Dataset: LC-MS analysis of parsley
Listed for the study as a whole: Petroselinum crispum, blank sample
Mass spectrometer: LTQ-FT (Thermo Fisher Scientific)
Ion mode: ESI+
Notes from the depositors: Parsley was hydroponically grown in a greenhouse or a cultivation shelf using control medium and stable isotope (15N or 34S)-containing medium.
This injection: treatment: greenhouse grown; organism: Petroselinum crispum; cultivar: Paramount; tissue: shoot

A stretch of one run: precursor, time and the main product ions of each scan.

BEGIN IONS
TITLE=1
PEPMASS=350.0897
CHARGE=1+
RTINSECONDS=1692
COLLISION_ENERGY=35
169.977 13
187.982 100
END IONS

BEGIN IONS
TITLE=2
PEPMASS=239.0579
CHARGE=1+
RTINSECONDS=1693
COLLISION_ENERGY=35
101.057 5
132.950 5
220.937 100
END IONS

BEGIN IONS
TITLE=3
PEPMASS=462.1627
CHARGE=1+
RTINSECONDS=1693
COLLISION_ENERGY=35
174.059 14
192.945 12
194.026 15
208.060 17
231.128 9
251.897 9
262.956 10
275.935 8
282.222 12
283.320 12
287.176 41
298.041 9
301.331 8
316.274 9
334.334 18
340.065 8
342.088 17
345.029 14
360.110 55
375.324 22
402.882 8
403.890 17
417.049 22
419.083 64
425.317 17
427.081 60
427.720 18
445.295 100
END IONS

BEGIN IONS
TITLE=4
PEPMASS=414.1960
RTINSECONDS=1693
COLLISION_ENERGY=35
131.984 48
147.129 7
160.847 10
199.108 46
204.070 7
216.243 7
228.959 19
234.292 30
236.958 7
245.950 7
249.179 10
250.027 8
251.193 7
252.232 55
263.852 7
264.831 24
282.089 26
293.144 30
295.048 14
332.774 8
348.053 23
360.880 23
367.997 18
368.883 8
370.147 10
386.052 8
396.195 100
405.096 40
END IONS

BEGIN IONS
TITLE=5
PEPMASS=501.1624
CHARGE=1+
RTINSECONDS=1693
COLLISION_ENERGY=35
163.143 11
205.010 9
207.187 14
262.944 9
303.237 17
304.997 8
321.165 16
325.099 81
335.039 6
339.229 100
347.062 8
351.140 23
355.147 8
357.683 8
363.132 8
372.050 7
380.953 6
383.975 13
385.454 19
409.908 18
426.354 47
427.242 9
446.884 6
455.148 7
464.264 13
471.501 8
482.734 38
483.771 19
END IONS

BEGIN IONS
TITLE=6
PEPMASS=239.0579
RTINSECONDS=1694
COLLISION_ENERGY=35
101.009 5
133.024 5
220.965 100
END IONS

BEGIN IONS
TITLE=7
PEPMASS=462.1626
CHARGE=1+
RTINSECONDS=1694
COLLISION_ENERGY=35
167.200 13
192.127 11
193.104 25
194.001 18
204.202 13
206.787 10
208.032 21
213.081 10
250.985 14
252.087 16
266.092 9
287.087 16
301.056 23
316.267 15
334.076 16
344.858 12
359.984 22
368.206 17
399.206 22
400.822 10
409.352 11
416.905 34
419.185 23
434.338 8
445.099 100
445.766 14
447.323 13
454.433 22
END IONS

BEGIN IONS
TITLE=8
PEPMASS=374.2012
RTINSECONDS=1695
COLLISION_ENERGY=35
195.054 100
356.030 9
356.758 25
END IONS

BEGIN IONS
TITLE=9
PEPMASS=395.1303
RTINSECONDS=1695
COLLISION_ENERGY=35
230.158 11
231.000 11
233.166 12
248.111 100
248.935 6
266.042 8
268.702 6
289.059 6
314.776 10
329.057 7
330.176 23
332.840 8
333.959 6
337.807 7
348.408 4
349.229 7
350.093 5
350.945 14
359.816 11
376.320 25
377.257 51
379.009 4
380.293 6
386.216 7
END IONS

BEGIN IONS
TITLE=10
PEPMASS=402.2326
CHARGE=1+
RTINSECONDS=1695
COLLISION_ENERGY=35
195.073 100
END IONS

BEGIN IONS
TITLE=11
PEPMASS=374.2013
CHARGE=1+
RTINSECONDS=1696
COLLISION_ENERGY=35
195.121 100
356.191 10
357.010 31
END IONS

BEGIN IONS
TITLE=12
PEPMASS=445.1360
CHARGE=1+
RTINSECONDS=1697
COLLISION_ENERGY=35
214.041 7
228.911 6
231.239 9
233.026 7
265.090 9
277.058 9
282.117 16
283.200 100
286.339 6
309.180 11
319.849 8
325.382 9
326.146 15
337.176 16
339.184 11
363.328 7
364.047 10
365.734 8
380.949 7
391.192 8
410.293 7
416.289 27
427.232 47
428.231 19
429.253 11
433.129 84
436.106 24
438.706 86
END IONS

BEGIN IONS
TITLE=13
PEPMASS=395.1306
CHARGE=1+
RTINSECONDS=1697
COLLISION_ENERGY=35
150.012 9
179.923 8
182.156 7
193.202 6
232.231 14
233.245 44
248.108 100
258.094 12
263.096 19
265.009 30
266.127 17
289.226 7
294.827 6
302.129 10
305.251 8
311.217 13
313.879 13
318.152 12
323.195 8
330.277 12
335.007 16
340.120 8
349.206 10
359.145 34
376.687 37
377.303 98
386.194 42
386.889 14
END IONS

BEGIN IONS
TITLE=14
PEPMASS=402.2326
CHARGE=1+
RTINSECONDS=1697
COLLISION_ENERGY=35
195.036 100
END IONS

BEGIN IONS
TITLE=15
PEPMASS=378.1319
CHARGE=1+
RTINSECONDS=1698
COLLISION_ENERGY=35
217.106 24
231.047 100
249.039 18
303.134 5
END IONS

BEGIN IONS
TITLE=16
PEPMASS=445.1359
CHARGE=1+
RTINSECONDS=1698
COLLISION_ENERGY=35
168.065 6
195.120 12
197.040 11
212.981 12
217.243 10
234.125 9
264.984 6
280.137 13
282.157 16
283.119 59
299.115 9
300.324 13
307.071 16
308.332 9
319.827 12
327.195 6
345.150 19
364.014 30
391.031 21
400.906 13
407.696 14
416.405 23
421.707 13
427.183 100
429.199 8
433.286 23
436.049 7
438.798 90
END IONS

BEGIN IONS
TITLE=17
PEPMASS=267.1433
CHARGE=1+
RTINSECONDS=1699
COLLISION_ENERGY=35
97.035 5
103.991 7
166.943 12
178.952 4
195.000 7
203.228 7
205.104 5
208.020 5
209.169 6
212.028 4
221.053 10
234.852 5
241.093 5
249.165 100
250.173 7
251.137 46
257.755 4
END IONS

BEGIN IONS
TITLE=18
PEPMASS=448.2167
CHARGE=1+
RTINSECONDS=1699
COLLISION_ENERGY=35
162.137 6
166.064 100
257.266 5
263.163 13
286.200 9
319.065 30
373.141 4
412.440 6
430.218 41
END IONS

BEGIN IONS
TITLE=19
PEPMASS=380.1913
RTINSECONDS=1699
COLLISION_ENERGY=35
216.016 4
217.070 17
218.094 13
233.216 9
234.015 31
250.292 13
251.041 100
305.229 9
362.145 5
END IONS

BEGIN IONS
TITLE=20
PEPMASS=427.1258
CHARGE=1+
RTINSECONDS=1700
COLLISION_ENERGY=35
129.103 10
136.075 11
169.083 16
195.217 32
197.024 29
215.155 12
225.015 9
253.105 18
257.091 17
266.123 33
269.033 36
294.222 89
299.016 9
312.274 14
315.060 17
330.163 100
331.205 10
338.027 14
339.935 10
348.238 19
364.706 10
366.983 15
370.797 12
377.240 10
409.457 31
410.245 89
411.015 20
419.231 92
END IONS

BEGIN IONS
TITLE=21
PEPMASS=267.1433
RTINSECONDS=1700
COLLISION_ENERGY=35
94.979 6
105.068 11
173.216 10
175.089 7
183.143 6
195.162 10
196.214 4
205.013 7
207.153 13
221.065 27
225.070 9
226.202 7
231.101 17
239.055 23
249.094 100
251.126 13
252.052 10
257.767 12
265.302 4
END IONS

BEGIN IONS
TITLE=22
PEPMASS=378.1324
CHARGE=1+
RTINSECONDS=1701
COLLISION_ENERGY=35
217.108 100
231.113 5
232.025 6
END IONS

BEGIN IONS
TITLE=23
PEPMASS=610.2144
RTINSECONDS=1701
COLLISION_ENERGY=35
173.034 9
231.059 5
233.047 9
246.982 27
250.835 29
264.900 18
305.977 10
334.155 32
352.237 6
408.822 25
426.161 14
426.809 11
448.127 8
481.070 16
592.163 100
END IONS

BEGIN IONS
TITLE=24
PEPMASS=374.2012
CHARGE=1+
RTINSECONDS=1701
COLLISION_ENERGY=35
195.099 80
196.039 100
213.255 5
214.120 4
262.116 37
287.219 7
339.083 4
343.120 4
358.280 4
366.012 10
END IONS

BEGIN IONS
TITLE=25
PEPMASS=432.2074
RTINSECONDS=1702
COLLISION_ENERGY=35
165.966 100
225.177 14
226.144 7
253.222 7
270.032 18
281.239 13
282.110 29
282.841 94
284.312 7
285.021 7
294.236 4
300.311 6
312.937 4
351.174 4
396.151 12
408.181 8
413.473 12
414.477 49
END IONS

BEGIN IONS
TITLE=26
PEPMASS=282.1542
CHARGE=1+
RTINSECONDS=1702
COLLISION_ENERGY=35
94.996 16
108.949 11
121.029 13
122.999 8
126.988 9
129.951 8
135.017 26
136.056 10
149.154 17
152.050 10
163.064 10
164.174 8
202.947 10
205.836 9
210.244 16
220.202 7
233.164 10
238.253 23
239.016 12
242.264 13
248.766 73
254.009 15
256.241 10
265.285 19
266.190 100
266.986 32
270.071 38
275.218 16
END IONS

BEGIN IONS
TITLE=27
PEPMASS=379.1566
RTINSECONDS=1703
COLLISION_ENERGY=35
217.053 100
END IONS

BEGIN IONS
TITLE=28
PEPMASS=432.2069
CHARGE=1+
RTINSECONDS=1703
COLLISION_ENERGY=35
166.077 100
201.243 7
219.957 14
226.037 6
252.821 97
270.094 24
280.043 5
285.215 5
285.954 6
302.966 11
310.231 5
338.898 5
348.367 7
386.256 5
400.428 4
408.221 11
408.921 5
413.840 12
414.453 58
419.941 12
END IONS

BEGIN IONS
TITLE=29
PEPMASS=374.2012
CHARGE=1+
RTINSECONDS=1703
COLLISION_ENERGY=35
147.035 5
195.045 84
196.107 100
213.044 7
254.208 8
262.145 30
286.816 8
307.999 7
357.207 49
358.007 62
365.884 4
END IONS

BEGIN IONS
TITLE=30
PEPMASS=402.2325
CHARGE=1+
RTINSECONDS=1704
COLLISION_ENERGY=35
195.050 100
196.054 70
END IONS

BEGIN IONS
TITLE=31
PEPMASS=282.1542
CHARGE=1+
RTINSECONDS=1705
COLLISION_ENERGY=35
81.044 7
95.004 27
104.866 23
107.025 6
109.115 24
121.152 16
123.092 7
135.133 20
135.921 6
148.959 10
151.126 8
151.893 6
153.905 6
178.057 5
196.170 8
205.927 6
211.973 9
231.005 10
238.127 9
239.047 13
242.177 10
248.230 45
249.107 26
265.288 39
266.111 100
266.936 55
270.105 66
274.950 11
END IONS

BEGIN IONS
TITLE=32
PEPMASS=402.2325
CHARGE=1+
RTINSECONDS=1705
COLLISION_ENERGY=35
195.047 100
196.038 72
END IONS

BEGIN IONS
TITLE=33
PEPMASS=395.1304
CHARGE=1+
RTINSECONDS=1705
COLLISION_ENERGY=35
147.093 10
204.078 13
213.045 5
216.196 13
230.231 12
231.854 8
233.076 20
234.041 32
235.033 8
249.844 8
259.117 5
264.014 5
265.949 16
267.028 100
288.271 7
305.883 10
307.165 5
321.060 8
322.929 7
330.397 13
334.009 25
351.284 12
355.242 14
360.161 7
377.079 26
378.159 87
379.135 25
387.334 24
END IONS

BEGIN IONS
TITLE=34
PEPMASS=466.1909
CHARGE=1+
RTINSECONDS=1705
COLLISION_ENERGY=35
291.090 100
305.091 7
320.066 5
423.098 8
449.354 6
END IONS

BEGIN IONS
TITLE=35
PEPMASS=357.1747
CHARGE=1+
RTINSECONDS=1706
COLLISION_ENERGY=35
108.971 5
116.056 5
157.130 7
163.107 7
168.972 7
189.977 6
193.997 12
195.093 14
212.175 12
213.255 5
255.092 8
257.234 13
260.286 7
260.955 6
293.973 17
296.977 17
298.250 9
311.271 5
312.300 6
313.036 6
315.700 6
321.273 33
322.240 10
326.979 6
333.938 5
339.246 100
340.018 32
341.021 18
END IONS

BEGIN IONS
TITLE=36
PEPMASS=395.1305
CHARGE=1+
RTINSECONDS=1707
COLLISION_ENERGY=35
189.847 4
231.281 11
233.225 9
234.175 10
248.052 8
254.026 4
265.877 12
267.095 100
274.130 7
276.775 5
349.030 8
378.208 32
379.173 19
387.068 15
END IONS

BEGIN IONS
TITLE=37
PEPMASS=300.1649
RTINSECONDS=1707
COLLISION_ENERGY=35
121.049 39
286.055 100
END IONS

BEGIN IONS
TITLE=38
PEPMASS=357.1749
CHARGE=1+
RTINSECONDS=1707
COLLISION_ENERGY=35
135.181 14
142.918 5
174.927 6
195.167 24
202.089 6
238.017 11
238.956 19
239.827 5
244.000 8
255.311 7
258.887 5
267.090 10
267.890 5
271.264 7
282.966 7
293.218 14
296.927 21
299.103 4
309.100 11
310.996 7
312.253 13
313.097 4
322.102 13
325.191 8
329.189 6
339.076 100
339.942 24
341.032 14
END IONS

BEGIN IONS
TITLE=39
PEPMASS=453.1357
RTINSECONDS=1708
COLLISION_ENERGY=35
197.891 9
242.104 13
247.994 9
252.080 7
268.230 8
291.160 30
301.308 7
302.213 16
306.172 15
310.043 11
320.209 16
321.276 10
323.268 10
331.135 7
335.068 34
353.071 9
363.259 9
365.346 8
367.375 18
384.971 9
388.213 17
391.247 6
408.012 29
409.474 8
419.213 8
423.678 22
435.244 100
443.489 16
END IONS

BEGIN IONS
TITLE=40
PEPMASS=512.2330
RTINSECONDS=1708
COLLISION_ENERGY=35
163.205 16
166.146 19
166.913 10
183.061 14
201.052 6
284.171 13
297.351 8
303.042 11
304.266 9
314.214 6
328.922 8
335.270 35
336.261 67
350.174 85
372.246 9
373.965 8
383.046 11
404.443 6
410.353 6
420.143 9
447.979 21
457.905 12
459.325 7
463.904 14
468.095 29
470.974 7
494.115 100
495.229 33
END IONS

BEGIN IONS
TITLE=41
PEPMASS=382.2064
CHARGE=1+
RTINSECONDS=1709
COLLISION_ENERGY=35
165.884 6
200.105 11
221.155 44
231.993 6
248.201 7
251.089 8
252.987 20
254.050 34
276.750 7
285.014 6
291.176 6
294.053 22
294.730 5
299.261 7
307.137 4
312.326 8
318.772 7
327.102 10
337.367 6
338.222 5
346.856 9
347.666 12
365.091 100
366.008 22
374.052 10
END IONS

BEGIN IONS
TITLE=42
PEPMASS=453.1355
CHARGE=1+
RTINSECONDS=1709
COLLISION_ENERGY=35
136.048 9
257.030 6
265.302 5
273.169 7
276.110 7
287.205 11
289.060 18
291.041 19
303.245 12
306.189 13
307.030 4
321.280 7
325.141 7
334.914 55
347.947 6
375.309 6
378.005 4
385.087 6
388.701 5
390.840 6
398.761 6
409.920 5
417.243 22
435.141 100
443.873 9
END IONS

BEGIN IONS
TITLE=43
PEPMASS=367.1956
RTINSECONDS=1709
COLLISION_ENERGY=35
145.044 4
168.196 5
170.189 7
187.180 10
188.105 35
191.111 5
203.879 5
205.036 48
216.952 6
224.249 4
229.071 27
230.079 11
247.156 36
264.952 9
266.897 7
271.015 8
283.080 6
285.034 5
322.336 16
325.196 7
331.074 13
338.905 6
349.163 100
350.128 19
352.054 13
358.211 9
END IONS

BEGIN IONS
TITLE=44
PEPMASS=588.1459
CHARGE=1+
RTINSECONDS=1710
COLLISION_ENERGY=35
227.162 30
250.046 12
268.160 8
287.905 5
304.373 6
323.073 15
337.175 4
348.000 10
405.163 4
441.904 4
453.020 100
455.328 9
456.130 6
476.113 6
498.123 8
570.192 6
579.096 5
END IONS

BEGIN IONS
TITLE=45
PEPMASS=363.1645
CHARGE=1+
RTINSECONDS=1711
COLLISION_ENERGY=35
173.028 4
200.191 26
201.130 56
245.050 6
270.071 6
282.145 9
285.357 4
302.990 19
316.827 8
319.306 12
335.330 5
342.762 6
345.183 100
347.075 6
END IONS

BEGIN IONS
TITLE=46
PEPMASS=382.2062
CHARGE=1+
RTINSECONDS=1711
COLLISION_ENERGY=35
138.113 10
166.822 7
167.901 16
188.148 5
199.085 5
220.152 10
221.083 44
233.191 8
253.090 14
254.094 43
262.983 5
281.238 5
292.010 9
293.930 28
296.059 5
308.148 6
312.075 10
329.311 19
335.389 4
339.284 13
355.327 4
365.098 100
367.302 4
376.763 12
END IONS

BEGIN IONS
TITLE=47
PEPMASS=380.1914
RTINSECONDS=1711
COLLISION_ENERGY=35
216.022 6
217.111 38
218.133 34
233.992 35
250.257 6
251.063 100
305.181 8
362.253 5
END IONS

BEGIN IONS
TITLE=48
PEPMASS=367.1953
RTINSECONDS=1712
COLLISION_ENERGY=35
187.133 27
188.072 12
202.186 7
204.982 92
229.202 17
230.082 10
247.104 18
254.202 11
271.213 6
275.039 5
286.326 5
293.141 12
301.092 10
305.198 5
314.263 5
321.168 7
322.171 11
331.221 32
335.122 4
349.242 100
350.190 19
END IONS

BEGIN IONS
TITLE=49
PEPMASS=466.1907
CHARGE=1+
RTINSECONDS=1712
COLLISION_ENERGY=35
152.064 8
153.158 14
179.154 8
188.920 5
201.093 5
276.080 18
286.907 6
291.190 100
293.908 10
305.255 20
308.147 15
311.346 5
319.037 6
320.050 52
335.179 9
337.917 12
345.191 10
349.167 30
392.231 17
401.205 5
406.274 8
407.373 22
421.342 10
423.243 26
435.359 12
449.196 26
450.147 6
458.224 7
END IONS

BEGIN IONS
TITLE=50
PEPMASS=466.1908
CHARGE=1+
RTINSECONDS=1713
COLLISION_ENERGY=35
148.018 7
179.025 7
200.229 7
233.075 16
249.085 9
268.226 10
269.236 9
281.089 6
303.074 14
304.733 40
310.986 13
319.143 28
335.020 6
337.135 45
343.114 14
347.402 10
348.204 8
348.914 8
359.213 8
370.028 7
391.089 31
398.392 6
406.018 9
412.818 7
430.107 17
434.289 7
448.180 100
458.107 7
END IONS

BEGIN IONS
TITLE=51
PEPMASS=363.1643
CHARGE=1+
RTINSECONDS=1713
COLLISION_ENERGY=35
200.051 11
201.181 51
267.209 6
277.031 5
282.995 5
302.999 21
343.232 5
345.101 100
END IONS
